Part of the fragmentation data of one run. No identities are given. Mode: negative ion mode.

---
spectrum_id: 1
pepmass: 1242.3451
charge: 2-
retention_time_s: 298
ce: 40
peak_mz: [1233.8623,1233.3483,1232.8456,1193.3733,1192.8506,1192.3400,1191.8499,1183.3390,1182.8448,1142.8311,1142.3341,1141.8375,1092.3256,1091.8287,545.1752,383.1192,221.0661,182.0211]
int: [12,28,33,18,44,76,100,21,27,16,44,52,13,17,16,29,22,25]

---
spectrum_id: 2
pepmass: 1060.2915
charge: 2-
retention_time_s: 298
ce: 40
peak_mz: [1060.2841,1051.7775,1051.2736,1010.7772,1010.2647,1000.7876,1000.2761,950.7694,950.2763,900.2674,869.7513,869.2522,383.1212,243.0489,242.0442,221.0656,218.6009,181.0110]
int: [100,21,39,15,26,12,19,29,64,15,11,28,15,11,16,13,24,12]

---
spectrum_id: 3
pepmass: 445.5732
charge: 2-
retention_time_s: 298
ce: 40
peak_mz: [804.6705,781.5907,323.0320,307.5500,303.2495,260.6862,256.5269,221.2104,134.0460,115.1452,111.0189,107.5328,96.9680,81.6027,78.9580]
int: [13,16,14,12,13,12,12,46,100,12,41,11,20,11,32]

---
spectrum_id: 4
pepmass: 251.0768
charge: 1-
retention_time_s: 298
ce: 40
peak_mz: [219.2043,190.9848,178.8930,147.0053,131.9882,61.9126]
int: [100,14,12,19,12,13]

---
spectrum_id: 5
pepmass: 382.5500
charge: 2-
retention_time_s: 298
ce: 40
peak_mz: [511.1324,382.5513,339.0755,224.8185,219.1733,172.3554,158.9240,134.0463,111.9058,102.8749,91.2558,88.1491,78.9578,78.3830,53.9155]
int: [8,14,11,13,12,8,10,38,9,8,8,8,100,7,8]

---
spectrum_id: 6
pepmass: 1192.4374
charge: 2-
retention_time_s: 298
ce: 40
peak_mz: [1192.4218,1184.4225,1183.9307,1183.4374,1099.3884,1098.8904,1093.4111,1092.9098,318.0825,300.0718,298.2198,298.0950,258.0616,216.0506,215.0745,214.0714,198.0401,186.0762]
int: [100,1,2,3,1,1,1,2,1,3,1,1,1,4,1,14,2,1]

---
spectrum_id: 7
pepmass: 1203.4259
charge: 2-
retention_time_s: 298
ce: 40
peak_mz: [1203.4115,1195.4182,1194.9181,1194.4249,1110.3781,1109.8838,887.2659,688.2186,646.2078,449.1759,300.0713,280.0435,221.0059,216.0505,214.0714,198.0399,186.0763,177.0160]
int: [100,1,3,3,2,3,2,5,3,2,2,8,3,2,10,2,1,2]

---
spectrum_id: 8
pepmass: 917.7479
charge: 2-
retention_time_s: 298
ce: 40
peak_mz: [917.7443,908.7368,868.2394,867.7391,858.7244,818.2308,817.7305,808.7363,808.2498,767.7216,727.2239,668.1805,545.1728,383.1196,221.0659,182.0212,161.0451,140.0106]
int: [67,16,44,100,16,30,73,16,46,25,26,14,18,32,24,20,13,48]

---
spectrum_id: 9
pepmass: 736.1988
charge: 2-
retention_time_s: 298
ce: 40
peak_mz: [676.1723,648.2374,626.6696,626.1685,576.6639,576.1618,545.6436,545.1418,405.1024,387.0923,243.0496,225.0376,219.7446,181.0113,139.0002,128.0339,117.0178,113.0228]
int: [18,12,42,100,14,22,13,49,9,11,10,10,18,20,12,22,9,13]

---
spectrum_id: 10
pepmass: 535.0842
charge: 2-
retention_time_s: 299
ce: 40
peak_mz: [881.4962,798.0944,701.5154,580.4973,535.0881,477.1727,408.0116,379.8813,371.0497,224.8206,218.0443,218.0025,158.9248,143.0449,134.0462,128.0349,99.0075,78.9579]
int: [9,9,8,9,26,12,10,8,8,11,11,14,16,12,18,14,10,100]

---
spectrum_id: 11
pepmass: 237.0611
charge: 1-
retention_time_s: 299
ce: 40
peak_mz: [152.9954,132.9898,104.9945,103.9188]
int: [100,66,89,61]

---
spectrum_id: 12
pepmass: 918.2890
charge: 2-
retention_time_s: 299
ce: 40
peak_mz: [909.2521,868.7404,868.2405,818.7336,818.2321,808.7480,808.2511,768.2238,758.2407,727.7260,727.2231,707.2236,545.1731,383.1191,221.0660,217.8630,161.0443,140.0105]
int: [27,40,90,25,65,57,100,31,34,26,60,25,32,56,48,31,26,46]

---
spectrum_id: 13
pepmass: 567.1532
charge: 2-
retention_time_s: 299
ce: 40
peak_mz: [731.3055,567.1462,438.0868,420.0770,402.9960,385.1746,384.9843,301.0412,272.9572,269.0533,218.2631,158.9245,150.0161,136.0390,128.0341,111.0188,96.9684,78.9578]
int: [8,100,5,5,14,6,4,8,8,4,15,23,8,4,16,9,10,63]

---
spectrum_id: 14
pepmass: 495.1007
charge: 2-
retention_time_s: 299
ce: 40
peak_mz: [495.0996,326.2177,267.2332,219.0009,218.9734,176.7185,146.7054,134.0459,132.2230,112.4747,105.8831,96.9680,88.4678,87.7558,83.1730,78.9578,77.3293]
int: [68,15,20,33,87,14,15,28,13,12,13,14,12,13,12,100,13]

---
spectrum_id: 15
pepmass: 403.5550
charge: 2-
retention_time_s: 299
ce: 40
peak_mz: [779.5909,518.5388,488.0640,340.6346,328.0227,303.4424,268.2390,267.2328,255.2823,214.2452,134.0459,119.7245,88.6970,88.6889,78.9578,75.9492,71.8769,57.6753]
int: [12,12,11,12,13,19,10,67,11,11,29,13,10,10,100,12,10,10]

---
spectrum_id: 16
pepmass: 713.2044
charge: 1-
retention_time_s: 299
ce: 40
peak_mz: [641.2242,354.3419,168.0270,128.0340,59.9722,51.9646]
int: [100,27,67,89,28,30]

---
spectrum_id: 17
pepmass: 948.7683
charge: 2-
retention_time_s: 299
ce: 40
peak_mz: [948.7565,939.7612,899.7590,899.2566,898.7567,889.7579,849.7515,849.2535,848.7533,738.7229,668.1848,506.1250,383.1189,242.0425,221.3149,221.0668,182.0213,140.0104]
int: [63,17,16,69,100,13,12,21,58,11,13,13,17,19,25,16,18,48]

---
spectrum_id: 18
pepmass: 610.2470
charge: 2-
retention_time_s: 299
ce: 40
peak_mz: [827.7272,610.2482,401.0302,247.8922,224.8203,217.6943,217.6575,217.6472,208.8957,200.1014,128.0341,108.9676]
int: [10,100,8,9,17,25,8,8,9,8,28,9]

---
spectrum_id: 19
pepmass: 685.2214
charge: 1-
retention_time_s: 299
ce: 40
peak_mz: [685.2196,237.8266,210.9642,167.0681,146.0451,128.0338,78.9579,76.9501]
int: [33,16,15,15,24,100,76,16]

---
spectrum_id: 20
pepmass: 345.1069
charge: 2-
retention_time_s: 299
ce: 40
peak_mz: [630.6128,309.1129,303.4572,147.4554,128.0341,68.4465,52.3854]
int: [57,62,79,47,100,48,52]

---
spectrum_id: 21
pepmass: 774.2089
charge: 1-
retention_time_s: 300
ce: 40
peak_mz: [461.8150,433.1214,224.8317,224.8089,135.0826]
int: [68,64,100,69,50]

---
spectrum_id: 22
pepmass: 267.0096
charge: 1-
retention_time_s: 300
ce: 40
peak_mz: [267.0132,183.0060,163.0006,139.0173,119.0103,94.9931,59.0124]
int: [73,69,92,53,100,48,46]

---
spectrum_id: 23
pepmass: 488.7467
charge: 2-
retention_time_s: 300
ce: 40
peak_mz: [784.0082,479.7455,464.7375,424.6447,303.4316,226.0389,218.0878,168.0289,165.1550,109.0161,78.9575,70.0603]
int: [9,11,15,8,14,9,100,17,8,9,8,9]

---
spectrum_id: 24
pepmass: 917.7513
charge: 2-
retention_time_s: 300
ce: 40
peak_mz: [868.7538,868.2427,867.7396,858.7364,830.2400,818.2321,817.7316,808.2507,767.7242,727.2225,707.2257,668.1835,545.1727,383.1185,221.0660,217.9746,182.0216,140.0107]
int: [15,39,100,18,15,30,97,28,33,23,22,15,30,31,35,91,20,62]

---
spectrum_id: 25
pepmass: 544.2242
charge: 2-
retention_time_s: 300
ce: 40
peak_mz: [544.2241,467.5533,371.1563,349.6981,320.0641,218.3016,218.2747,200.1051,175.5247,168.0266,155.0302,133.7453,128.0343,124.9013,88.0394,78.9578]
int: [100,6,6,5,5,24,29,5,5,8,5,5,18,6,11,8]

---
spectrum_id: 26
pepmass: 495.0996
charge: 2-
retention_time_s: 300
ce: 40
peak_mz: [705.3723,695.1663,537.7968,524.3361,507.4032,495.1014,303.4383,187.1188,174.6474,134.0462,99.0658,78.9580]
int: [25,37,26,25,25,63,42,24,26,47,21,100]

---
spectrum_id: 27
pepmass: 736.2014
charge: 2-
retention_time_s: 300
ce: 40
peak_mz: [626.6736,626.1686,576.1620,545.6455,545.1452,303.4507,301.9135,217.9131,217.8863,139.0000,128.0344,127.0505,113.0231]
int: [50,90,26,28,54,23,14,64,100,19,58,13,21]

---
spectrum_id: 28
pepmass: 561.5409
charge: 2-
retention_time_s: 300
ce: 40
peak_mz: [980.2761,224.8236,217.9621,217.9186,217.8842,217.8333,150.9796,128.0342,78.9579]
int: [18,24,14,21,49,20,12,18,100]

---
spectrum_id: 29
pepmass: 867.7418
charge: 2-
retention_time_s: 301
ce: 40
peak_mz: [1121.6003,867.7404,858.7185,818.7361,818.2358,817.7288,768.2252,767.7230,758.7190,657.6970,365.0321,359.5184,315.1782,303.4437,195.5692,182.0210,146.4686,140.0105]
int: [18,85,19,17,34,100,28,60,22,15,13,14,14,25,15,19,13,40]

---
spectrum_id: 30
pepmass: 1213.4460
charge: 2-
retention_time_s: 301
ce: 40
peak_mz: [1205.4296,1204.9374,1204.4417,1176.4459,1120.3883,1119.8969,1114.4152,1113.9200,318.0825,303.4706,303.3457,300.0717,258.0614,216.0507,215.0747,214.0714,198.0400,186.0762]
int: [8,12,10,6,6,6,11,11,7,7,6,18,9,28,7,100,15,8]

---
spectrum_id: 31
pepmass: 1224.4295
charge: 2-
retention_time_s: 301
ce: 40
peak_mz: [1224.4136,1215.9260,1215.4316,1131.3848,1130.8907,887.2674,689.2212,688.2182,670.2065,449.1768,300.0717,280.0435,221.0061,216.0506,214.0714,198.0400,186.0761,177.0158]
int: [100,2,2,3,3,3,2,7,2,2,2,11,3,3,13,2,2,2]

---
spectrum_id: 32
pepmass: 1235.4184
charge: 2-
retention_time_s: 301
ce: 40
peak_mz: [1235.4213,1226.4150,1225.9221,1225.4200,1142.3740,1141.8832,1091.8533,1091.3533,1061.3424,887.2672,688.2189,670.2081,561.0939,543.0841,280.0435,221.0062,214.0712,177.0159]
int: [100,2,2,2,3,4,2,3,2,3,4,2,2,4,15,3,6,2]

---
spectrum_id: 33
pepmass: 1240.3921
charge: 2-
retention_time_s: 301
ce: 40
peak_mz: [1240.3975,1231.8739,1231.3896,1230.9004,1146.8593,1146.3560,875.2130,720.1561,660.1365,531.0924,503.0944,299.9807,267.9908,225.9802,214.0714,213.9801,212.9720,171.9694]
int: [100,2,3,2,2,3,3,6,2,2,3,4,2,4,7,3,2,3]

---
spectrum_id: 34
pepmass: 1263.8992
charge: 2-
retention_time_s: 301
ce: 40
peak_mz: [1263.9061,1254.9106,1254.4033,1246.4042,1245.8983,1245.3937,1241.3940,1240.8914,1240.3920,1214.9183,1214.4408,1213.4458,715.1563,581.1319,216.0509,214.0715,208.9772,198.0402]
int: [100,2,2,2,2,3,3,5,7,5,9,2,2,2,4,10,3,2]

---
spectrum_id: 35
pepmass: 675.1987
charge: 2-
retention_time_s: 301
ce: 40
peak_mz: [707.2335,565.6736,565.1685,545.1721,515.1641,484.1436,463.1378,383.1185,303.4352,221.0658,217.5876,214.7413,179.0546,161.0453,113.0227,101.0229,99.0075,97.4605]
int: [10,13,62,16,23,19,11,24,8,18,100,7,10,8,9,12,46,6]

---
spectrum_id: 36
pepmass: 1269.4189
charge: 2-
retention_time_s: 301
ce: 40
peak_mz: [2306.7239,1251.8888,1251.3823,1246.4022,1235.9181,1235.4233,1213.9351,1213.4427,1073.3356,1072.8345,1072.3354,887.2654,561.0945,543.0818,280.0438,217.6078,214.0710,186.0759]
int: [13,22,28,14,36,31,51,59,35,82,92,28,13,25,100,49,22,37]

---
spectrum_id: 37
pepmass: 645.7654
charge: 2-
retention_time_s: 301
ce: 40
peak_mz: [695.7842,695.6581,651.2987,645.7662,636.7643,440.2428,383.1161,303.4614,303.4305,300.1185,202.0689,189.0864,154.0980,139.5031,128.0340,100.0388,99.0074]
int: [5,7,4,100,5,4,4,5,6,8,4,7,4,3,27,5,6]

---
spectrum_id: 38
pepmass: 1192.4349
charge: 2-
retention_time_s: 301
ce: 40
peak_mz: [1192.4404,1184.4124,1183.9271,1183.4353,1155.4369,1098.8951,1093.4091,1092.9105,318.0829,300.0719,298.2200,298.0951,258.0615,216.0506,215.0741,214.0714,198.0400,186.0762]
int: [100,1,3,2,1,1,1,2,1,3,1,1,1,5,1,16,3,2]

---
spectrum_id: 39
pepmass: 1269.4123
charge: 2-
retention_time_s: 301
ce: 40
peak_mz: [2307.7295,2306.7422,1251.8889,1251.3772,1235.9100,1235.4258,1214.4269,1213.9335,1213.4441,1073.3384,1072.8337,1072.3304,909.2551,887.2659,543.0836,280.0436,214.0711,186.0761]
int: [15,16,14,30,28,42,28,64,60,30,89,97,15,28,23,100,21,40]

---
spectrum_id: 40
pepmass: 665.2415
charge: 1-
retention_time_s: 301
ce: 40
peak_mz: [621.2547,303.4548,146.0448,128.0341,80.7587,73.7459,59.5164]
int: [18,22,21,100,11,10,10]

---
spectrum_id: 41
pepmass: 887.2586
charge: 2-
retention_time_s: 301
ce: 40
peak_mz: [1732.9973,1205.5103,887.2478,837.7532,837.2496,828.2538,727.7222,727.2231,707.2256,706.2130,646.1935,625.1894,616.1811,545.1724,383.1194,221.0656,217.8880,161.0446]
int: [12,11,56,41,71,16,16,69,18,10,38,13,11,29,33,32,100,16]

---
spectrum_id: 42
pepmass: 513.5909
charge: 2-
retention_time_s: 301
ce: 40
peak_mz: [592.1182,567.8829,513.5942,462.0699,331.6869,320.4976,303.4481,261.0742,217.0832,217.0457,211.0002,182.6844,134.0458,128.8589,111.0186,98.8237,96.9683,78.9578]
int: [12,11,17,12,12,10,20,38,34,15,15,10,100,9,42,10,20,47]

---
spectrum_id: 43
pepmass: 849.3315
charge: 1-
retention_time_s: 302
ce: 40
peak_mz: [801.0334,784.6464,695.9087,577.9349,571.0421,319.7869,189.0875,145.0970,128.0345,101.9362]
int: [40,48,83,41,46,40,68,40,100,37]

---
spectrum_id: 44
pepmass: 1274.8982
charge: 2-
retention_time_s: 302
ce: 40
peak_mz: [1886.0699,1274.9028,1266.3690,1265.3705,1251.9026,1251.3864,1225.9359,1225.4319,1045.9192,894.2162,695.4699,693.9369,303.4565,280.0441,214.0715]
int: [5,100,5,8,10,8,5,10,5,4,4,6,8,5,14]

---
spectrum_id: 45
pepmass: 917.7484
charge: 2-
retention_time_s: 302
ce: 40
peak_mz: [869.2828,868.2449,867.7419,830.2343,817.7365,808.7436,808.2424,767.7271,695.0873,625.1958,502.6910,383.1216,303.4554,182.0201,161.7355,161.0438,140.0102,138.1181]
int: [20,42,100,33,56,26,37,28,21,21,25,19,48,33,20,20,44,19]

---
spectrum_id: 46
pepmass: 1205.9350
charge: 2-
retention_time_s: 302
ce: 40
peak_mz: [2298.5496,1213.9575,1205.9415,764.1926,720.3576,710.7018,695.4854,370.6805,303.4628,303.4284,287.1229,258.0630,219.0010,216.0511,214.0709,198.0411]
int: [13,23,100,10,9,12,18,10,19,13,9,10,9,21,59,20]

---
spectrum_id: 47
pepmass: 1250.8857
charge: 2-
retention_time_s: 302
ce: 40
peak_mz: [1250.8877,1233.4257,1232.9084,1213.9286,1158.3462,1157.8542,1157.3560,1077.8073,1077.3146,720.1584,503.0991,311.9809,299.9816,280.0440,225.9804,214.0721,213.9800,171.9696]
int: [100,6,4,6,5,7,7,7,8,8,4,5,4,4,4,6,4,5]

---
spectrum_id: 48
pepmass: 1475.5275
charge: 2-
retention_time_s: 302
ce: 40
peak_mz: [2428.8677,2427.8887,1475.5413,1467.0471,1466.4983,1466.0391,1214.9275,1214.4321,1213.9297,1213.4425,524.1712,523.1675,336.0957,318.0800,300.0723,218.3173,216.0506,214.0714]
int: [5,8,100,6,5,9,4,12,17,25,3,37,3,6,6,24,10,20]

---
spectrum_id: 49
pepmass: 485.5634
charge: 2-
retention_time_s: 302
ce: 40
peak_mz: [945.4910,830.3044,757.5806,745.6771,725.9905,695.8773,485.5630,303.4552,211.0021,135.4048,134.0459,111.0770,111.0191,98.0884,82.3953,78.9580,69.5457,67.7758]
int: [29,29,29,28,25,48,25,68,36,26,62,25,41,25,24,100,24,27]

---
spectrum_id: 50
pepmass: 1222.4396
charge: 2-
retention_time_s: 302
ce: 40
peak_mz: [1232.9038,1232.4186,1222.4406,1214.4200,1213.9396,1213.4365,1212.9534,1203.9200,1172.3911,1171.9352,1121.4124,1112.3992,1111.9073,1105.9081,300.0725,216.0509,214.0713,198.0408]
int: [11,13,100,36,64,80,43,13,10,16,15,14,9,10,11,20,64,10]

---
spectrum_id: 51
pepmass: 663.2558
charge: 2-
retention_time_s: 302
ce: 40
peak_mz: [1125.5586,847.6504,758.1229,696.3040,663.2583,426.3127,409.1138,303.4421,259.3199,189.0873,154.0511,137.6590,128.0339,121.3919,106.5319,102.0553]
int: [7,8,7,14,100,7,6,18,6,12,8,6,47,6,6,6]

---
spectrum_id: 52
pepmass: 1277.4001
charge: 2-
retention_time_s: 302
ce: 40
peak_mz: [1699.7473,1277.3978,1268.3746,1267.8872,1258.8602,1253.9056,1213.4354,1080.3243,648.4239,393.1967,303.4443,280.0437,224.8255,179.4949]
int: [17,100,29,26,20,18,21,35,17,13,18,31,18,14]

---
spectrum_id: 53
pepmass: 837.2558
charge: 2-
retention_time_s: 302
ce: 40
peak_mz: [837.2543,727.7281,727.2264,646.1962,641.4714,545.1732,444.1624,383.1177,221.0663,218.2000,218.1740,118.3300]
int: [16,22,44,25,13,20,14,14,15,40,100,11]

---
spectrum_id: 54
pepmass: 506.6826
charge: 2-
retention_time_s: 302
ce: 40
peak_mz: [916.8002,726.5190,695.7942,695.6719,497.1737,358.1035,303.4633,303.4286,298.6444,271.6938,222.9501,146.6706,78.9577]
int: [52,49,100,81,53,73,70,98,55,51,48,47,68]

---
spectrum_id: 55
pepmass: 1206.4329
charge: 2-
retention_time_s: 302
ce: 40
peak_mz: [1790.2538,1213.9312,1206.4181,1041.3894,347.9988,340.4548,311.8446,303.4460,217.7897,217.7625,216.0528,214.0713]
int: [6,8,100,6,5,5,5,9,30,27,10,20]

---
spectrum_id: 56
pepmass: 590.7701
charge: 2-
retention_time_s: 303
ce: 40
peak_mz: [747.4135,693.8127,590.7732,581.7695,481.2165,480.7170,458.7032,352.9438,240.2832,217.8772,201.0984,166.7165,153.3242,148.4683,127.0502,113.0345,89.7209,88.0393]
int: [9,10,51,43,9,16,11,9,8,100,16,9,10,8,16,53,8,30]

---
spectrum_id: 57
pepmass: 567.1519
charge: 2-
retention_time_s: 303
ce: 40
peak_mz: [731.3156,695.8552,567.1520,546.2380,435.6961,402.9967,385.1735,323.0283,303.4468,272.9573,158.9246,145.5860,131.5177,128.0341,127.0502,111.0191,96.9685,78.9578]
int: [13,10,100,8,6,22,9,7,14,12,30,6,5,6,6,14,17,87]

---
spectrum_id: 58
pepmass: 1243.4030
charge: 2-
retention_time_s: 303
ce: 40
peak_mz: [1243.4141,1225.9254,1225.4266,1224.9319,1224.4484,1213.9452,1213.4478,1069.8235,1069.3263,887.2748,688.2211,577.0647,300.0731,296.0113,280.0441,218.0387,218.0119,214.0711]
int: [100,17,53,86,17,6,5,29,47,7,8,9,5,9,14,14,9,19]

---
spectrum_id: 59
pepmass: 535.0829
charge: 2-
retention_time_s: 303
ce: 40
peak_mz: [846.7891,535.0870,408.0128,284.7668,220.0555,195.3092,164.9102,158.9245,134.0464,128.0343,105.0987,103.3147,93.8564,91.0633,86.4122,85.9105,78.9578,75.9403]
int: [7,29,8,6,47,7,6,15,8,14,8,6,6,7,7,7,100,7]

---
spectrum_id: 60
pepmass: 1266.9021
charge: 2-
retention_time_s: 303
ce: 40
peak_mz: [1266.8870,1244.3989,1243.9020,1243.4028,1236.4248,1235.9270,1235.4160,1070.8307,1070.3258,1069.8285,1069.3242,903.2312,887.2689,686.1675,577.0621,296.0089,280.0435,214.0714]
int: [13,8,29,35,6,6,7,8,27,75,100,10,6,6,18,18,11,9]

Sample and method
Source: Edwardsiella tarda
Mass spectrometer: Agilent 6470A
Preparation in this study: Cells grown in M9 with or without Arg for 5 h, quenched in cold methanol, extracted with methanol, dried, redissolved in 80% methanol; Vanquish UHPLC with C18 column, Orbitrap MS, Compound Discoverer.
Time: 5 h
Treatment: exogenous L-arginine
Medium: M9 minimal medium
Material: Bacterial cells
Strain: ATCC 15947
Dataset: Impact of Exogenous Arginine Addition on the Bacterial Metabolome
